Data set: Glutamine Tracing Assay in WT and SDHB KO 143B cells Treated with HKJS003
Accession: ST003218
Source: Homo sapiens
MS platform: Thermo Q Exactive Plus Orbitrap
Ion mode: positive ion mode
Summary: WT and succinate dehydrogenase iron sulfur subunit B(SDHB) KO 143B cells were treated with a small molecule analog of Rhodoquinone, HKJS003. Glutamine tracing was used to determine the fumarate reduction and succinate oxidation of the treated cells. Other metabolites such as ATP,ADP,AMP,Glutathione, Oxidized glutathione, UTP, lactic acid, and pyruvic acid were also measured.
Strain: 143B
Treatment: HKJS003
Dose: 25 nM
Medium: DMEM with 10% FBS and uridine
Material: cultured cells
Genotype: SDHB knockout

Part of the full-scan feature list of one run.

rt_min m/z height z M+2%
4.60 160.097 6.4e4 - -
4.60 283.114 5.4e4 - -
4.60 298.096 5.2e4 - -
4.60 220.155 4.5e4 - -
4.60 196.133 4.0e4 - -
4.60 686.202 3.7e4 - -
4.60 222.149 3.2e4 - -
4.60 772.620 2.9e4 - -
4.62 220.127 3.1e5 - -
4.62 220.133 1.7e5 - -
4.62 140.050 1.3e5 - -
4.62 143.154 1.1e5 - -
4.62 521.149 4.6e4 - -
4.62 118.090 4.0e4 - -
4.62 615.487 3.4e4 - -
4.62 506.178 2.2e4 - -
4.64 74.061 2.5e5 - -
4.64 286.064 5.0e4 - -
4.64 243.097 3.9e4 - -
4.64 265.176 3.9e4 - -
4.64 189.123 3.8e4 - -
4.64 108.081 3.7e4 - -
4.64 105.063 2.9e4 - -
4.64 185.129 2.5e4 - -
4.67 115.087 2.1e5 - -
4.67 375.098 8.0e4 - -
4.67 138.066 7.8e4 - -
4.67 123.081 3.8e4 - -
4.67 83.086 3.2e4 - -
4.69 154.990 1.8e5 - -
4.69 180.077 6.0e4 - -
4.69 146.154 3.7e4 - -
4.69 309.127 3.6e4 - -
4.69 140.068 3.6e4 - -
4.69 113.060 3.3e4 - -
4.69 663.454 3.1e4 - -
4.72 355.159 1.1e5 - -
4.72 114.075 6.5e4 - -
4.72 109.076 4.8e4 - -
4.72 188.111 3.4e4 - -
